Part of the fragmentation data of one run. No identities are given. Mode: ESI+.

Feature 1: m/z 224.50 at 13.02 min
data:
  - [149.023, 1000]
  - [163.075, 743]
  - [205.158, 721]
  - [159.061, 380]
  - [105.032, 367]
  - [220.178, 356]
  - [177.052, 298]
  - [175.146, 266]
  - [165.050, 258]
  - [109.101, 222]
  - [150.025, 219]
  - [217.107, 214]
  - [185.123, 213]
  - [111.118, 200]
  - [219.176, 199]
  - [195.129, 195]
  - [129.066, 190]
  - [147.115, 189]
  - [133.097, 187]
  - [208.165, 185]
  - [121.028, 184]
  - [206.161, 176]

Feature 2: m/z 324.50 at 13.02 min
data:
  - [316.249, 1000]
  - [301.217, 729]
  - [315.209, 656]
  - [197.927, 620]
  - [209.141, 590]
  - [318.276, 511]
  - [133.091, 496]
  - [317.254, 400]
  - [307.244, 393]
  - [305.301, 376]
  - [319.237, 364]
  - [287.226, 344]
  - [199.172, 344]
  - [320.298, 330]
  - [269.191, 319]
  - [111.117, 313]
  - [112.896, 306]
  - [114.893, 297]
  - [257.167, 278]
  - [98.983, 276]
  - [109.104, 256]
  - [173.137, 256]

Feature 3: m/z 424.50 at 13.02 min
data:
  - [355.257, 1000]
  - [373.267, 683]
  - [412.279, 666]
  - [407.169, 619]
  - [413.290, 598]
  - [295.095, 552]
  - [405.239, 515]
  - [409.187, 490]
  - [401.200, 471]
  - [353.249, 444]
  - [221.083, 428]
  - [408.204, 409]
  - [371.248, 378]
  - [356.267, 371]
  - [207.031, 349]
  - [410.212, 344]
  - [201.122, 343]
  - [147.066, 342]
  - [335.230, 335]
  - [159.115, 289]
  - [337.253, 289]
  - [416.254, 281]

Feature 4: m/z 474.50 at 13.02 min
data:
  - [341.019, 1000]
  - [464.286, 797]
  - [428.276, 789]
  - [446.287, 688]
  - [429.084, 633]
  - [445.125, 581]
  - [431.282, 417]
  - [412.287, 396]
  - [466.306, 379]
  - [369.119, 375]
  - [221.084, 373]
  - [281.045, 352]
  - [207.033, 346]
  - [446.123, 338]
  - [468.272, 303]
  - [255.211, 288]
  - [447.120, 285]
  - [430.292, 281]
  - [343.018, 269]
  - [462.257, 269]
  - [429.270, 258]
  - [147.066, 243]

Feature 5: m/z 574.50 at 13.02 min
data:
  - [552.269, 1000]
  - [551.234, 954]
  - [560.239, 860]
  - [565.278, 613]
  - [553.226, 579]
  - [556.263, 498]
  - [571.231, 380]
  - [568.265, 377]
  - [221.084, 355]
  - [564.279, 335]
  - [554.274, 334]
  - [559.122, 333]
  - [552.336, 332]
  - [554.341, 331]
  - [557.224, 313]
  - [567.333, 274]
  - [177.112, 259]
  - [262.756, 258]
  - [563.230, 252]
  - [572.173, 252]
  - [566.289, 210]
  - [570.207, 210]

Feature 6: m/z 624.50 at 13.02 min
data:
  - [308.092, 1000]
  - [179.048, 858]
  - [610.179, 806]
  - [499.284, 681]
  - [355.070, 657]
  - [613.187, 386]
  - [612.186, 382]
  - [611.186, 367]
  - [303.233, 291]
  - [221.083, 266]
  - [162.022, 220]
  - [500.288, 213]
  - [356.075, 183]
  - [357.069, 176]
  - [309.094, 169]
  - [233.060, 162]
  - [281.054, 153]
  - [501.286, 135]
  - [606.339, 117]
  - [614.326, 112]
  - [396.254, 110]
  - [619.388, 103]

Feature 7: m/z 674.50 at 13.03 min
data:
  - [666.277, 1000]
  - [667.281, 486]
  - [668.281, 192]
  - [669.276, 138]
  - [355.068, 100]
  - [665.309, 93]
  - [651.296, 90]
  - [429.093, 82]
  - [652.310, 76]
  - [537.233, 74]
  - [657.324, 66]
  - [657.226, 52]
  - [342.016, 41]

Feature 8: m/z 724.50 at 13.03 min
data:
  - [704.242, 1000]
  - [703.249, 770]
  - [703.583, 637]
  - [715.343, 555]
  - [715.275, 529]
  - [701.257, 524]
  - [718.442, 504]
  - [709.313, 500]
  - [708.434, 497]
  - [722.402, 446]
  - [721.361, 421]
  - [711.232, 418]
  - [705.244, 414]
  - [184.079, 411]
  - [719.363, 389]
  - [717.375, 389]
  - [704.583, 388]
  - [701.341, 388]
  - [707.391, 386]
  - [706.232, 362]
  - [576.207, 350]
  - [704.322, 334]

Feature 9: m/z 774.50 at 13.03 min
data:
  - [760.221, 1000]
  - [758.224, 978]
  - [759.218, 559]
  - [751.404, 556]
  - [762.377, 511]
  - [758.408, 489]
  - [764.171, 466]
  - [765.400, 442]
  - [772.428, 421]
  - [429.102, 404]
  - [561.264, 397]
  - [763.307, 371]
  - [634.251, 338]
  - [129.104, 326]
  - [762.227, 326]
  - [763.503, 303]
  - [768.521, 281]
  - [120.081, 279]
  - [751.625, 278]
  - [692.395, 265]
  - [760.443, 231]
  - [755.326, 230]

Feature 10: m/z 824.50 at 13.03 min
data:
  - [815.413, 1000]
  - [810.956, 960]
  - [807.889, 865]
  - [801.818, 860]
  - [809.417, 839]
  - [383.160, 811]
  - [159.096, 773]
  - [808.561, 747]
  - [811.061, 745]
  - [86.096, 717]
  - [819.400, 684]
  - [805.405, 616]
  - [801.938, 615]
  - [812.538, 590]
  - [809.926, 587]
  - [813.704, 557]
  - [798.974, 557]
  - [806.417, 556]
  - [808.193, 555]
  - [806.560, 555]

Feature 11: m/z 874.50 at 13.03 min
data:
  - [854.402, 1000]
  - [859.437, 998]
  - [859.848, 715]
  - [860.444, 640]
  - [859.975, 616]
  - [484.200, 613]
  - [856.780, 612]
  - [839.502, 608]
  - [120.078, 567]
  - [868.911, 563]
  - [854.466, 562]
  - [832.473, 551]
  - [204.084, 549]
  - [872.478, 542]
  - [856.989, 537]
  - [859.641, 535]
  - [862.504, 510]

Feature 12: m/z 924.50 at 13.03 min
data:
  - [657.229, 1000]
  - [916.257, 797]
  - [910.908, 707]
  - [366.134, 703]
  - [204.087, 670]
  - [921.175, 661]
  - [918.060, 657]
  - [913.229, 634]
  - [912.681, 633]
  - [843.428, 629]
  - [918.668, 611]
  - [915.771, 609]
  - [903.524, 605]
  - [918.484, 593]
  - [920.369, 591]
  - [911.212, 587]
  - [701.447, 576]
  - [912.494, 566]
  - [915.570, 563]
  - [909.210, 560]
  - [917.449, 545]

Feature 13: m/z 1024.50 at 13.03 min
data:
  - [1006.594, 1000]
  - [657.234, 910]
  - [1006.009, 835]
  - [1022.589, 722]
  - [1010.628, 720]
  - [1007.752, 717]
  - [204.088, 664]
  - [1008.174, 663]
  - [1004.150, 662]
  - [1000.546, 641]
  - [1022.032, 626]
  - [1005.061, 621]
  - [1015.963, 604]
  - [1007.108, 583]
  - [1011.042, 582]
  - [1017.331, 567]
  - [1003.860, 560]
  - [1008.251, 542]
  - [1018.266, 522]
  - [1010.468, 521]
  - [1009.421, 518]
  - [1002.930, 517]

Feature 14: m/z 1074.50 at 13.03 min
data:
  - [1055.774, 1000]
  - [1050.894, 944]
  - [1050.642, 907]
  - [1050.772, 872]
  - [1051.023, 853]
  - [1056.148, 765]
  - [1051.276, 690]
  - [1054.523, 670]
  - [657.237, 659]
  - [1066.996, 656]
  - [1061.028, 656]
  - [1060.909, 655]
  - [366.135, 643]
  - [1055.110, 617]
  - [1053.975, 614]
  - [1055.907, 601]
  - [1051.528, 597]
  - [1058.517, 564]
  - [1068.536, 548]
  - [1069.915, 546]
  - [1055.493, 544]
  - [1049.993, 544]

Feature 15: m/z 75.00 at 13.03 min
data:
  - [59.048, 1000]
  - [61.031, 377]
  - [60.049, 185]
  - [53.002, 107]
  - [60.083, 73]
  - [69.042, 72]
  - [51.021, 68]
  - [58.028, 66]
  - [65.041, 41]

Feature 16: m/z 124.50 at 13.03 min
data:
  - [118.086, 1000]
  - [59.050, 306]
  - [58.066, 244]
  - [73.065, 243]
  - [121.031, 162]
  - [84.962, 128]
  - [114.094, 113]
  - [65.040, 105]
  - [115.077, 105]
  - [72.081, 94]
  - [91.056, 82]
  - [121.083, 81]
  - [69.069, 78]
  - [61.027, 77]
  - [112.894, 74]
  - [119.089, 73]
  - [60.045, 72]
  - [59.075, 72]
  - [70.065, 65]
  - [55.057, 64]
  - [93.035, 63]
  - [77.039, 61]

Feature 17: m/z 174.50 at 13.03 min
data:
  - [149.023, 1000]
  - [170.098, 502]
  - [152.065, 489]
  - [117.065, 468]
  - [73.064, 430]
  - [163.038, 430]
  - [128.064, 407]
  - [114.962, 387]
  - [135.042, 377]
  - [163.076, 368]
  - [130.068, 314]
  - [169.120, 310]
  - [105.033, 296]
  - [77.039, 296]
  - [55.054, 285]
  - [121.101, 278]
  - [153.129, 266]
  - [135.118, 265]
  - [133.064, 262]
  - [59.051, 259]
  - [107.084, 249]
  - [84.958, 244]

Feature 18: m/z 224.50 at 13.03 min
data:
  - [163.076, 1000]
  - [205.158, 955]
  - [149.024, 930]
  - [105.034, 502]
  - [159.067, 473]
  - [95.086, 389]
  - [129.070, 365]
  - [219.172, 333]
  - [161.094, 324]
  - [175.150, 314]
  - [220.179, 300]
  - [131.088, 292]
  - [165.058, 275]
  - [207.163, 272]
  - [177.053, 261]
  - [77.039, 258]
  - [57.071, 250]
  - [217.110, 236]
  - [59.049, 233]
  - [81.070, 230]
  - [217.180, 226]
  - [55.055, 221]

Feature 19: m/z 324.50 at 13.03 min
data:
  - [316.251, 1000]
  - [315.211, 775]
  - [112.894, 581]
  - [320.297, 488]
  - [98.982, 407]
  - [131.085, 405]
  - [317.239, 403]
  - [277.208, 362]
  - [319.232, 341]
  - [269.205, 327]
  - [321.297, 325]
  - [301.214, 315]
  - [305.092, 315]
  - [293.209, 309]
  - [193.122, 303]
  - [321.133, 292]
  - [322.126, 291]
  - [275.164, 269]
  - [173.128, 261]
  - [199.168, 256]
  - [197.926, 255]
  - [318.285, 243]

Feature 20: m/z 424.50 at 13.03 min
data:
  - [353.248, 1000]
  - [355.262, 698]
  - [371.258, 551]
  - [389.271, 542]
  - [409.201, 531]
  - [373.273, 505]
  - [410.270, 482]
  - [354.252, 472]
  - [422.285, 365]
  - [412.283, 363]
  - [405.238, 336]
  - [374.292, 335]
  - [335.239, 295]
  - [401.255, 284]
  - [391.283, 259]
  - [421.252, 257]
  - [171.129, 242]
  - [195.134, 241]
  - [336.238, 240]
  - [267.175, 223]
  - [149.024, 218]
  - [395.299, 213]

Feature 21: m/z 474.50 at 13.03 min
data:
  - [445.119, 1000]
  - [341.012, 931]
  - [464.277, 815]
  - [446.289, 677]
  - [429.088, 655]
  - [431.281, 639]
  - [468.269, 628]
  - [412.285, 538]
  - [430.297, 523]
  - [466.317, 497]
  - [430.076, 390]
  - [459.241, 365]
  - [369.125, 361]
  - [342.019, 348]
  - [428.282, 335]
  - [221.084, 324]
  - [447.115, 316]
  - [471.306, 314]
  - [448.289, 289]
  - [446.117, 288]
  - [147.066, 269]
  - [454.294, 254]

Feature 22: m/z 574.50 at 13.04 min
data:
  - [552.286, 1000]
  - [561.238, 772]
  - [569.302, 466]
  - [553.254, 421]
  - [571.164, 388]
  - [562.228, 385]
  - [566.277, 371]
  - [560.252, 348]
  - [565.293, 348]
  - [221.083, 292]
  - [550.386, 287]
  - [568.301, 271]
  - [559.282, 269]
  - [551.303, 267]
  - [551.219, 267]
  - [296.102, 252]
  - [355.073, 246]
  - [571.278, 234]
  - [555.362, 232]
  - [553.322, 231]
  - [557.260, 230]
  - [572.366, 194]

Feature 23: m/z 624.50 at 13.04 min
data:
  - [308.088, 1000]
  - [610.180, 908]
  - [499.282, 788]
  - [355.065, 719]
  - [179.047, 589]
  - [611.184, 573]
  - [612.176, 526]
  - [356.071, 239]
  - [221.083, 210]
  - [162.020, 197]
  - [303.229, 196]
  - [500.281, 182]
  - [621.357, 154]
  - [614.179, 144]
  - [615.305, 134]
  - [233.059, 133]
  - [357.069, 132]
  - [501.286, 130]
  - [613.178, 110]
  - [266.999, 104]
  - [281.048, 104]
  - [310.085, 88]

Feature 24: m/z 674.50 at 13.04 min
data:
  - [666.286, 1000]
  - [667.284, 451]
  - [668.279, 240]
  - [429.090, 125]
  - [652.324, 119]
  - [669.288, 98]
  - [657.232, 94]
  - [658.366, 86]
  - [651.314, 79]
  - [650.311, 79]
  - [341.015, 72]
  - [430.087, 64]
  - [672.286, 58]
  - [629.228, 53]
  - [658.257, 51]
  - [653.223, 51]
  - [355.067, 48]
  - [537.232, 47]
  - [664.352, 46]
  - [649.252, 43]
  - [366.142, 42]

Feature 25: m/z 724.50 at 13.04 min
data:
  - [704.238, 1000]
  - [719.264, 949]
  - [722.407, 558]
  - [702.356, 380]
  - [717.304, 365]
  - [703.563, 341]
  - [184.070, 338]
  - [651.376, 307]
  - [705.233, 297]
  - [708.319, 297]
  - [708.415, 297]
  - [707.297, 254]
  - [704.569, 212]
  - [704.404, 192]
  - [577.205, 173]
  - [129.101, 173]
  - [715.352, 171]
  - [712.382, 170]
  - [707.110, 169]
  - [705.608, 169]
  - [706.224, 169]
  - [703.180, 169]

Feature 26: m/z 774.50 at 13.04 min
data:
  - [759.222, 1000]
  - [758.206, 654]
  - [760.222, 450]
  - [761.239, 429]
  - [768.322, 368]
  - [766.368, 368]
  - [760.949, 308]
  - [772.399, 246]
  - [759.401, 244]
  - [475.280, 243]
  - [762.180, 204]
  - [281.050, 187]
  - [763.564, 185]
  - [761.439, 185]
  - [764.172, 163]
  - [762.906, 163]
  - [763.265, 163]

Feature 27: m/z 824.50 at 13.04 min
data:
  - [820.421, 1000]
  - [820.133, 840]
  - [809.089, 834]
  - [815.557, 782]
  - [807.323, 780]
  - [801.966, 771]
  - [120.081, 742]
  - [776.446, 733]
  - [600.246, 719]
  - [810.449, 656]
  - [655.332, 648]
  - [817.385, 604]
  - [808.375, 596]
  - [159.094, 585]
  - [187.090, 577]
  - [805.411, 567]
  - [812.406, 541]
  - [816.558, 539]
  - [801.414, 536]
  - [800.925, 534]
  - [313.181, 519]
  - [813.647, 512]

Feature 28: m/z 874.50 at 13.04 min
data:
  - [120.079, 1000]
  - [383.154, 865]
  - [861.432, 804]
  - [859.480, 800]
  - [858.887, 796]
  - [856.892, 795]
  - [857.238, 740]
  - [857.482, 734]
  - [872.976, 683]
  - [865.958, 676]
  - [445.241, 665]
  - [859.133, 645]
  - [618.424, 627]
  - [863.992, 617]

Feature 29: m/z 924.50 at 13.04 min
data:
  - [909.281, 1000]
  - [921.544, 950]
  - [366.135, 832]
  - [904.005, 825]
  - [590.201, 758]
  - [914.839, 695]
  - [907.292, 692]
  - [906.485, 661]
  - [905.444, 584]
  - [902.040, 556]
  - [910.684, 556]
  - [921.455, 556]
  - [908.261, 551]
  - [912.078, 503]
  - [922.483, 503]

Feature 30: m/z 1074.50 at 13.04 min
data:
  - [1050.892, 1000]
  - [1051.387, 979]
  - [1063.600, 885]
  - [1051.016, 847]
  - [1050.761, 847]
  - [1061.024, 832]
  - [1055.522, 797]
  - [1050.640, 778]
  - [1063.859, 699]
  - [1050.526, 661]
  - [1056.136, 644]
  - [1051.154, 609]
  - [1072.336, 600]
  - [1051.555, 592]
  - [366.142, 580]
  - [1053.300, 574]
  - [1070.279, 562]
  - [1067.375, 561]
  - [600.368, 549]
  - [1065.520, 509]
  - [657.228, 508]
  - [204.085, 492]

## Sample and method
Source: Homo sapiens
Mass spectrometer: TripleTOF 5600+
This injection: material: serum; clinical group: NASH without carcinoma; method: SWATH positive mode
Dataset: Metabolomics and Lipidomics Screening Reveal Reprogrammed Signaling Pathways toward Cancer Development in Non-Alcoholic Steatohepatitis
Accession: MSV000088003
